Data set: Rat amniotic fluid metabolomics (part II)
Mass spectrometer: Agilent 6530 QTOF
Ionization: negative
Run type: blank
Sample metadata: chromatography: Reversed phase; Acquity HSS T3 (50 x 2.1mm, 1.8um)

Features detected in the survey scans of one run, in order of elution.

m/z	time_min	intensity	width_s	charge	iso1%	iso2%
146.982	1.96	5.1e3	17	-	-	-
164.939	1.96	3.1e3	19	-	-	-
201.038	1.97	6.3e3	14	-	-	-
215.043	1.97	2.9e3	10	-	-	-
269.086	1.97	1.8e3	7	-	-	-
102.957	1.97	1.7e3	20	-	-	-
206.978	1.98	1.7e3	8	-	-	-
463.231	2.02	6.8e3	8	1	26	-
201.123	2.02	1.7e3	14	-	-	-
131.035	2.04	3.6e3	4	-	-	-
274.004	2.05	2.0e3	7	-	-	-
148.980	2.05	1.7e3	15	-	-	-
145.051	2.06	4.6e3	5	1	11	-
257.071	2.06	2.0e3	7	-	-	-
180.054	2.07	2.8e3	9	-	-	-
140.986	2.08	2.0e3	21	-	-	-
456.258	2.09	3.0e3	5	1	29	-
305.054	2.10	2.9e3	6	1	15	36
359.110	2.10	2.0e3	9	-	-	-
385.125	2.11	1.6e3	5	-	-	-
246.008	2.12	9.5e3	18	-	-	-
253.069	2.13	3.1e3	10	-	-	-
218.988	2.15	5.6e3	18	1	8	17
190.051	2.15	2.4e3	9	-	-	-
141.016	2.15	2.3e3	5	-	-	-
207.076	2.16	6.0e3	8	-	-	-
275.065	2.16	2.3e3	6	-	-	-
189.067	2.16	1.6e3	18	-	-	-
116.044	2.17	5.0e3	14	-	-	-
227.053	2.17	5.1e3	13	-	-	-
347.109	2.17	4.3e3	13	-	-	-
303.083	2.17	2.6e3	8	-	-	-
244.999	2.17	2.3e3	8	-	-	-
181.036	2.18	1.1e4	11	-	-	-
293.055	2.18	8.5e3	7	1	12	33
373.125	2.18	6.4e3	6	-	-	-
183.027	2.19	7.2e3	14	-	-	-
227.998	2.19	3.4e3	17	-	-	-
257.078	2.19	2.3e3	6	-	-	-
160.842	2.20	1.6e3	23	-	-	-
117.054	2.22	2.8e3	11	-	-	-
245.000	2.22	2.1e3	8	-	-	-
384.047	2.22	1.9e3	4	-	-	-
172.998	2.22	4.3e3	14	-	-	-
394.075	2.22	2.0e3	4	-	-	-
348.072	2.23	2.1e3	3	-	-	-
365.135	2.26	2.6e3	7	1	22	-
191.020	2.26	1.6e3	11	-	-	-
197.067	2.27	5.8e3	20	-	-	-
216.980	2.27	1.6e3	9	-	-	-
283.068	2.29	2.7e3	5	-	-	-
180.972	2.32	1.8e3	33	-	-	-
164.937	2.34	3.0e3	20	-	-	-
516.720	2.35	2.1e3	4	2	49	-
218.984	2.35	2.0e3	6	-	-	-
242.944	2.37	3.0e3	32	-	-	-
329.109	2.38	1.8e3	4	-	-	-
185.043	2.39	2.1e3	12	-	-	-
275.055	2.40	3.0e3	9	-	-	-
233.013	2.42	3.5e3	6	-	-	-
59.015	2.42	1.6e3	10	-	-	-
233.058	2.44	5.2e3	4	-	-	-
309.108	2.44	2.6e3	8	1	18	-
422.156	2.44	1.8e3	7	1	30	-
147.050	2.45	2.6e3	3	-	-	-
293.057	2.45	2.3e3	12	-	-	-
267.095	2.45	1.9e3	4	-	-	-
245.114	2.46	8.3e3	4	1	14	-
276.085	2.46	3.5e3	10	-	-	-
403.074	2.46	1.9e3	7	1	29	-
445.120	2.47	2.2e3	7	-	-	-
295.042	2.47	1.5e3	7	-	-	-
413.103	2.47	7.8e3	7	1	30	6
284.010	2.47	3.3e3	9	-	-	-
532.176	2.47	3.2e3	6	1	32	-
481.090	2.47	3.0e3	7	1	35	-
147.047	2.47	2.8e3	4	1	15	-
538.194	2.47	2.7e3	6	1	33	-
487.104	2.47	1.5e3	8	-	-	-
425.216	2.47	1.5e3	6	-	-	-
564.193	2.48	8.4e3	6	1	30	8
294.030	2.48	8.1e3	9	-	-	-
712.219	2.48	6.9e3	5	1	39	15
419.119	2.48	5.8e3	8	1	31	-
131.035	2.48	4.1e3	7	-	-	-
600.164	2.48	2.3e3	7	1	39	-
329.148	2.48	1.9e3	7	-	-	-
419.045	2.48	1.7e3	8	-	-	-
200.048	2.48	1.7e3	7	-	-	-
429.074	2.48	1.5e3	7	1	33	-
260.059	2.49	6.7e3	8	-	-	-
206.996	2.49	2.6e3	8	-	-	-
290.017	2.49	2.2e3	10	-	-	-
218.995	2.49	2.2e3	8	-	-	-
317.121	2.49	1.5e3	4	-	-	-
300.046	2.50	4.5e3	10	-	-	-
87.046	2.50	1.9e3	5	-	-	-
304.114	2.50	1.7e3	8	-	-	-
355.037	2.52	1.8e3	8	1	24	-
362.017	2.52	2.3e3	11	-	-	-
